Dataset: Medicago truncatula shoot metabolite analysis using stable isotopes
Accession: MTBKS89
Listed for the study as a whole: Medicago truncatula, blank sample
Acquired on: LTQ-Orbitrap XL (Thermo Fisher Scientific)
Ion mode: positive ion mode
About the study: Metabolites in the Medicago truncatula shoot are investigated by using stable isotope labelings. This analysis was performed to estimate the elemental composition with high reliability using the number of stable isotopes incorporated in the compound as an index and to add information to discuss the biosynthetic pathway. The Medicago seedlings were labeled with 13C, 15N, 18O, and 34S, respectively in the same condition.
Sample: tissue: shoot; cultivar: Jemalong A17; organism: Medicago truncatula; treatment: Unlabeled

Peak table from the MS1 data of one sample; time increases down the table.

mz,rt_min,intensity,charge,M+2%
108.613,26.66,1.9e5,-,-
501.322,26.66,1.8e5,1,-
681.386,26.66,1.2e5,1,-
499.220,26.66,1.1e5,2,-
651.375,26.66,1.0e5,-,-
106.610,26.66,9.9e4,-,-
554.261,26.69,1.8e5,1,-
1037.474,26.69,1.6e5,-,-
992.416,26.69,1.5e5,1,-
526.229,26.69,1.4e5,1,-
163.133,26.69,1.1e5,-,-
1046.518,26.73,3.9e5,1,14
1018.487,26.73,2.1e5,1,-
736.376,26.73,1.5e5,1,-
1150.566,26.73,1.3e5,1,-
420.214,26.73,1.2e5,-,-
608.235,26.73,1.1e5,-,-
609.349,26.77,1.5e5,1,-
844.231,26.81,6.5e5,1,11
694.346,26.81,2.5e5,1,-
606.350,26.81,1.6e5,1,-
548.380,26.81,1.5e5,1,-
821.155,26.81,1.4e5,1,-
526.219,26.81,9.9e4,-,-
634.381,26.85,4.8e5,1,7
524.308,26.85,1.1e5,1,-
1009.463,26.89,5.3e5,1,19
987.482,26.89,3.3e5,1,-
1222.587,26.89,3.2e5,1,27
114.727,26.89,3.1e5,-,-
114.838,26.89,1.7e5,-,-
1194.556,26.89,1.5e5,1,24
111.612,26.89,1.2e5,-,-
858.377,26.89,1.2e5,1,-
550.323,26.92,4.1e5,1,-
1428.667,26.92,3.7e5,1,31
654.407,26.92,2.5e5,1,-
610.287,26.92,2.3e5,-,-
1400.636,26.92,1.8e5,1,31
522.292,26.92,1.5e5,1,-
582.256,26.92,1.4e5,-,-
512.271,26.96,4.0e5,1,-
663.267,26.96,3.1e5,1,-
484.240,26.96,1.2e5,-,-
974.497,27.00,2.8e5,1,-
631.277,27.00,2.8e5,1,-
578.224,27.00,1.9e5,1,-
1414.687,27.00,1.9e5,1,-
946.466,27.00,1.4e5,1,-
692.408,27.04,4.1e5,1,-
483.148,27.04,3.5e5,1,-
1282.645,27.04,2.7e5,1,25
664.376,27.04,2.1e5,-,-
669.332,27.04,1.4e5,-,-
302.197,27.04,1.3e5,-,-
1254.614,27.04,1.2e5,1,22
167.013,27.08,5.2e5,1,-
125.986,27.08,3.4e5,-,-
428.286,27.08,2.4e5,1,-
820.434,27.08,1.6e5,1,-
482.297,27.08,9.6e4,-,-
647.272,27.11,4.4e5,1,-
664.299,27.11,1.4e5,1,-
669.255,27.11,1.3e5,1,-
524.204,27.15,4.1e5,1,-
569.262,27.15,3.5e5,1,-
828.367,27.15,1.3e5,1,-
608.271,27.15,1.3e5,1,-
1164.582,27.18,1.4e5,1,19
1090.545,27.21,4.5e5,1,18
1010.540,27.21,4.1e5,1,-
521.192,27.21,3.5e5,1,-
526.287,27.21,3.5e5,1,35
483.245,27.21,2.7e5,1,-
556.334,27.21,2.6e5,1,-
982.509,27.21,2.4e5,1,-
527.209,27.21,2.2e5,1,-
987.464,27.21,1.9e5,1,-
249.061,27.21,1.6e5,-,-
1062.514,27.21,1.3e5,1,-
498.256,27.21,9.6e4,1,-
728.459,27.24,4.2e5,1,9
700.428,27.24,1.3e5,1,-
1105.545,27.27,3.4e5,1,-
630.298,27.27,2.5e5,1,-
652.392,27.27,1.3e5,1,-
1127.527,27.27,1.2e5,1,-
102.128,27.31,3.2e5,-,-
878.549,27.31,2.6e5,1,-
674.361,27.31,1.5e5,1,-
650.376,27.31,1.2e5,1,-
975.518,27.34,5.7e5,1,17
1296.625,27.34,3.4e5,1,28
1176.582,27.34,2.1e5,1,-
1148.587,27.34,1.4e5,1,-
997.500,27.34,1.3e5,1,-
1268.594,27.34,1.3e5,1,28
1186.573,27.36,4.1e5,1,-
609.208,27.36,3.1e5,-,-
1158.541,27.36,2.2e5,1,-
615.225,27.36,1.5e5,1,-
1163.497,27.36,1.0e5,-,-
547.146,27.39,6.7e5,1,6
587.138,27.39,2.7e5,1,-
484.276,27.39,2.3e5,1,-
485.312,27.39,2.1e5,1,-
141.139,27.39,1.6e5,-,-
525.305,27.39,1.5e5,-,-
461.200,27.39,1.5e5,-,-
635.384,27.39,1.5e5,-,-
520.349,27.39,1.1e5,-,-
1032.540,27.42,2.3e5,1,18
376.197,27.42,1.5e5,-,-
769.163,27.42,1.2e5,1,-
1004.508,27.42,1.1e5,1,-
814.221,27.42,1.0e5,1,-
544.334,27.46,5.7e5,1,-
708.433,27.46,3.6e5,1,-
516.302,27.46,3.5e5,1,-
680.402,27.46,3.2e5,1,-
140.735,27.49,3.5e5,-,-
579.227,27.49,2.7e5,1,-
1282.645,27.49,2.4e5,1,27
588.360,27.49,1.2e5,-,-
560.329,27.49,1.0e5,-,-
252.217,27.52,6.7e5,1,-
1164.582,27.52,6.1e5,1,23
483.245,27.52,6.1e5,1,-
1243.537,27.52,6.1e5,1,27
1136.551,27.52,3.7e5,1,20
137.621,27.52,2.4e5,-,-
140.847,27.52,2.3e5,-,-
1259.503,27.52,1.6e5,1,30
137.732,27.52,1.4e5,-,-
207.159,27.52,9.6e4,-,-
1089.513,27.56,2.4e5,1,-
1221.556,27.56,2.3e5,1,19
957.471,27.56,1.5e5,1,-
630.255,27.56,1.3e5,2,-
503.338,27.56,1.0e5,-,-
498.255,27.59,3.5e5,1,-
436.219,27.59,2.5e5,1,-
1092.561,27.59,1.5e5,1,23
1044.503,27.59,1.3e5,-,-
632.314,27.59,1.3e5,-,-
663.267,27.59,9.9e4,1,-
464.250,27.63,5.3e5,1,-
634.381,27.63,5.0e5,-,-
1224.603,27.63,4.8e5,1,25
1120.592,27.63,3.1e5,1,-
550.323,27.63,2.1e5,1,-
454.266,27.63,1.7e5,1,-
503.211,27.63,1.4e5,1,-
571.312,27.63,1.3e5,1,-
1150.603,27.63,1.2e5,1,-
116.107,27.63,1.1e5,-,-
844.231,27.66,2.0e5,1,14
799.173,27.66,1.8e5,1,-
1229.559,27.66,1.5e5,1,-
561.125,27.66,1.2e5,-,-
428.286,27.66,1.2e5,-,-
456.245,27.70,3.9e5,1,-
679.299,27.70,3.1e5,1,-
588.339,27.70,1.8e5,1,-
484.276,27.70,1.7e5,-,-
544.334,27.70,1.6e5,-,-
428.213,27.70,1.2e5,-,-
1176.582,27.70,9.8e4,1,-
652.392,27.74,3.9e5,1,-
568.297,27.74,3.6e5,-,-
726.444,27.74,1.3e5,-,-
290.197,27.74,1.3e5,1,-
818.418,27.78,2.6e5,1,-
540.266,27.78,2.0e5,-,-
790.387,27.78,1.5e5,1,-
607.334,27.78,1.4e5,1,-
624.360,27.78,1.1e5,1,-
814.221,27.78,1.1e5,1,-
505.227,27.82,5.4e5,1,-
769.163,27.82,1.5e5,1,-
883.359,27.82,1.1e5,-,-
521.192,27.82,1.0e5,-,-
1002.529,27.86,4.4e5,1,15
974.498,27.86,3.2e5,1,12
988.550,27.86,2.7e5,1,19
960.518,27.86,2.3e5,1,16
378.203,27.86,9.7e4,-,-
755.332,27.90,2.4e5,-,-
829.460,27.90,1.0e5,1,-
1148.587,27.93,4.2e5,1,23
1120.556,27.93,3.1e5,1,21
123.061,27.93,2.5e5,-,-
1280.630,27.93,1.6e5,1,31
1252.599,27.93,1.2e5,1,28
652.298,27.93,1.1e5,1,-
624.266,27.93,1.0e5,1,-
122.949,27.97,4.8e5,-,-
126.064,27.97,4.8e5,-,-
612.230,27.97,2.8e5,1,-
640.261,27.97,2.1e5,1,-
